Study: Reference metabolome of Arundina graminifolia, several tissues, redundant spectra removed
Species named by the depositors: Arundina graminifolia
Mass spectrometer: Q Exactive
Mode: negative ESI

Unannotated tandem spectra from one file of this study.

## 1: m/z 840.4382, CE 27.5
```text
61.9883;999
```

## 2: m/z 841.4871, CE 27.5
```text
61.9883;999
277.2169;533
309.2050;304
69.9639;273
69.9679;241
235.0818;211
403.0938;149
841.4861;148
214.1148;145
664.6639;145
492.7266;142
102.0501;139
431.9868;132
531.9288;132
85.0457;131
342.0362;128
410.2059;127
62.0282;108
```

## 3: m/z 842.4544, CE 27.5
```text
61.9883;999
```

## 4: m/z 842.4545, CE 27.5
```text
61.9883;999
```

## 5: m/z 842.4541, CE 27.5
```text
61.9883;999
```

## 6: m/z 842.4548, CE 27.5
```text
61.9883;999
59.0138;43
```

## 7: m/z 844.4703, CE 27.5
```text
61.9883;999
```

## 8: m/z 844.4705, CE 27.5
```text
61.9883;999
```

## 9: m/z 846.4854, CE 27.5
```text
61.9883;999
```

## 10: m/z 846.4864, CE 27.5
```text
61.9883;999
```

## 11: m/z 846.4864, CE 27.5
```text
61.9883;999
```

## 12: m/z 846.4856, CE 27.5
```text
61.9883;999
```

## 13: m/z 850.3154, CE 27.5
```text
61.9883;999
787.3190;107
664.2505;45
```

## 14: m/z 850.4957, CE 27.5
```text
61.9883;999
```

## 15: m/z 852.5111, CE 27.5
```text
61.9883;999
```

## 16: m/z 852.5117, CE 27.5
```text
61.9883;999
```

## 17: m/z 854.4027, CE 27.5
```text
61.9883;999
```

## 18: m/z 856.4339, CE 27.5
```text
61.9883;999
```

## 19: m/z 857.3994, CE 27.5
```text
116.9286;999
99.9259;141
117.9288;47
```

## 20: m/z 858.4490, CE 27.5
```text
61.9883;999
167.0350;114
```

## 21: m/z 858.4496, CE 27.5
```text
61.9883;999
```

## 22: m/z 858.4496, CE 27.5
```text
61.9883;999
167.0350;76
```

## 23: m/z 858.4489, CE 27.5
```text
61.9883;999
```

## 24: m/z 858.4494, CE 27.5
```text
61.9883;999
```

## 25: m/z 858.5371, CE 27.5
```text
84.0091;999
277.2174;452
82.9542;190
84.9513;67
278.2201;52
```

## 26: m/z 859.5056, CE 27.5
```text
61.9883;999
799.4836;149
71.0138;84
101.0244;48
800.4909;42
```

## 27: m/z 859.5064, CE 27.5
```text
61.9883;999
799.4842;109
71.0138;53
```

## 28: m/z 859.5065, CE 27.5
```text
61.9883;999
799.4836;103
71.0138;52
```

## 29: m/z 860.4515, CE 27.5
```text
61.9883;999
```

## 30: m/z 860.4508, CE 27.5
```text
61.9883;999
```

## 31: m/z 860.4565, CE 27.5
```text
61.9883;999
```

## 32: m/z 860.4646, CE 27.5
```text
61.9883;999
```

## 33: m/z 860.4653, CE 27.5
```text
61.9883;999
```

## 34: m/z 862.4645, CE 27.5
```text
61.9883;999
```

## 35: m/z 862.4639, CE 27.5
```text
61.9883;999
```

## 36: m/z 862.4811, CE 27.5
```text
61.9883;999
```

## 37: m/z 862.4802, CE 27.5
```text
61.9883;999
```

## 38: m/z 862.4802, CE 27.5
```text
61.9883;999
```

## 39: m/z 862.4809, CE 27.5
```text
61.9883;999
```

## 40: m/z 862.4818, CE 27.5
```text
61.9883;999
```

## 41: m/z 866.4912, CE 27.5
```text
61.9883;999
```

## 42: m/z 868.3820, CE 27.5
```text
61.9883;999
```

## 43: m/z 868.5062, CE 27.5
```text
61.9883;999
```

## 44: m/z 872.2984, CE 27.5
```text
61.9883;999
```

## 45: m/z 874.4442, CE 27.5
```text
61.9883;999
```

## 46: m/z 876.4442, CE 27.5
```text
61.9883;999
```

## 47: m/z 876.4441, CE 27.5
```text
61.9883;999
670.3523;54
```

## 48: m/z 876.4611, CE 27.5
```text
61.9883;999
```

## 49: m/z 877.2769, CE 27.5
```text
271.0975;999
256.0741;923
61.9883;882
433.1502;601
241.0506;429
96.9601;398
165.0556;171
150.0323;111
213.0556;107
272.1010;91
434.1538;75
501.1406;74
257.0776;65
71.0138;58
187.0403;56
195.0663;52
443.1196;49
149.0242;40
```

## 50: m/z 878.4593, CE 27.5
```text
61.9883;999
```

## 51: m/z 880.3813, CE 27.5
```text
61.9883;999
175.0247;260
115.0036;101
```

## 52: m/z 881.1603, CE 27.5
```text
116.9286;999
99.9258;261
115.9207;198
61.9883;171
161.0608;52
96.9602;48
117.9287;46
205.0506;40
```

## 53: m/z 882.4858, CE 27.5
```text
61.9883;999
```

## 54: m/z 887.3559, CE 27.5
```text
195.0663;999
180.0429;771
357.1190;522
162.0323;296
61.9883;110
177.0557;106
461.2395;103
165.0558;65
151.0402;58
71.0138;55
529.2295;54
179.0350;50
196.0699;48
358.1230;42
```

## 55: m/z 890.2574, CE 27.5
```text
61.9883;999
621.2184;287
271.0974;165
256.0740;145
579.2081;61
241.0505;55
689.2095;54
622.2220;52
```

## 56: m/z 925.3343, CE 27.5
```text
447.0933;999
284.0327;440
255.0298;408
227.0350;334
285.0398;111
448.0969;97
256.0362;63
```

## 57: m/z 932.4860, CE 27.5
```text
255.2329;999
483.2736;888
484.2760;722
256.2361;466
152.9957;440
78.9590;273
211.1337;123
69.9698;109
212.1379;75
279.2316;64
255.2060;58
278.2193;56
69.9739;50
485.2820;50
227.0332;47
277.2166;43
```

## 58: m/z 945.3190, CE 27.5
```text
327.1236;999
339.1236;866
309.0766;387
324.1003;261
312.1004;255
297.0771;234
309.1126;105
281.0817;99
323.0926;76
328.1270;76
340.1268;71
175.0402;58
294.0900;55
269.0818;54
263.0714;50
331.0676;47
```

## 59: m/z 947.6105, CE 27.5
```text
255.2330;999
452.2782;844
78.9591;201
196.0379;92
256.2364;73
453.2815;70
175.0249;61
140.0119;50
```

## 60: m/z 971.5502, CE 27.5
```text
277.2172;999
397.1358;482
70.0578;340
971.5374;217
379.1218;183
71.0137;158
622.0110;109
423.8015;98
384.7903;94
145.8251;90
309.8788;90
124.1654;88
150.9366;79
```

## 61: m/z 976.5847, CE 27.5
```text
404.1611;999
458.3446;980
160.1908;899
234.2344;840
```

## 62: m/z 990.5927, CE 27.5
```text
279.2328;999
476.2781;867
78.9590;246
196.0379;90
477.2805;73
280.2373;55
140.0118;40
```

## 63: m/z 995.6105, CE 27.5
```text
279.2328;999
476.2782;514
78.9591;83
280.2363;50
```

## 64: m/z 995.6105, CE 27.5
```text
279.2328;999
476.2781;926
78.9590;313
196.0379;101
477.2816;73
140.0118;71
280.2364;58
```

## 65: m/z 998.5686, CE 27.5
```text
629.7226;999
809.0080;937
298.9400;901
369.3032;885
281.7696;848
194.8406;845
```
